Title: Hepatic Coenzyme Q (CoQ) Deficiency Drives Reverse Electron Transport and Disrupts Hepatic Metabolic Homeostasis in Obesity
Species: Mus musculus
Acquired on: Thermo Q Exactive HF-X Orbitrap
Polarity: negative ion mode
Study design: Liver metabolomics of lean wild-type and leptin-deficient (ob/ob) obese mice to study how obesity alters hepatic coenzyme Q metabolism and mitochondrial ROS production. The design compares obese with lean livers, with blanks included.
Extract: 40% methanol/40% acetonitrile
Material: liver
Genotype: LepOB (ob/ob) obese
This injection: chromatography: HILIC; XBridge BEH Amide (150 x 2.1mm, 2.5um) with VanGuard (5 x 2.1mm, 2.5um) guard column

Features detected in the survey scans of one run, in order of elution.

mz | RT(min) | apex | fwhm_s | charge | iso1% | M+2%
293.791 | 1.79 | 1.7e4 | 12 | - | - | -
328.984 | 1.79 | 1.6e4 | 11 | - | - | -
241.218 | 1.82 | 7.3e4 | 5 | - | - | -
337.236 | 1.82 | 4.2e4 | 7 | - | - | -
254.221 | 1.82 | 1.9e4 | 4 | - | - | -
140.987 | 1.82 | 1.6e4 | 11 | - | - | -
838.564 | 1.84 | 1.4e5 | 5 | 1 | 54 | -
412.117 | 1.84 | 1.2e5 | 4 | - | - | -
814.563 | 1.84 | 1.1e5 | 4 | 1 | 42 | -
265.075 | 1.84 | 9.1e4 | 5 | - | - | -
893.614 | 1.84 | 8.0e4 | 7 | 1 | 29 | 11
736.494 | 1.84 | 7.8e4 | 9 | - | - | -
890.596 | 1.84 | 7.3e4 | 5 | 1 | 53 | -
185.155 | 1.84 | 7.3e4 | 5 | - | - | -
297.244 | 1.84 | 7.2e4 | 5 | - | - | -
221.038 | 1.84 | 6.9e4 | 5 | - | - | -
267.091 | 1.84 | 5.9e4 | 5 | - | - | -
173.119 | 1.84 | 5.3e4 | 13 | - | - | -
299.259 | 1.84 | 5.2e4 | 4 | - | - | -
790.563 | 1.84 | 5.1e4 | 7 | 1 | 51 | -
269.212 | 1.84 | 5.0e4 | 7 | - | - | -
236.106 | 1.84 | 4.8e4 | 5 | - | - | -
205.036 | 1.84 | 4.0e4 | 5 | - | - | -
792.579 | 1.84 | 3.4e4 | 9 | 1 | 32 | -
213.186 | 1.84 | 3.2e4 | 5 | - | - | -
221.155 | 1.84 | 3.0e4 | 7 | - | - | -
95.025 | 1.84 | 2.9e4 | 5 | - | - | -
722.515 | 1.84 | 2.1e4 | 9 | - | - | -
169.124 | 1.84 | 1.3e4 | 6 | - | - | -
740.526 | 1.86 | 1.5e5 | 5 | 1 | 44 | -
790.541 | 1.86 | 1.3e5 | 6 | 1 | 49 | -
398.101 | 1.86 | 1.2e5 | 10 | - | - | -
742.541 | 1.86 | 9.5e4 | 8 | 1 | 37 | -
134.047 | 1.86 | 8.9e4 | 8 | - | - | -
714.510 | 1.86 | 8.1e4 | 6 | 1 | 52 | -
761.584 | 1.86 | 7.7e4 | 8 | - | - | -
145.087 | 1.86 | 7.7e4 | 5 | - | - | -
820.601 | 1.86 | 6.1e4 | 8 | - | - | -
145.077 | 1.86 | 5.8e4 | 5 | - | - | -
213.114 | 1.86 | 4.6e4 | 8 | - | - | -
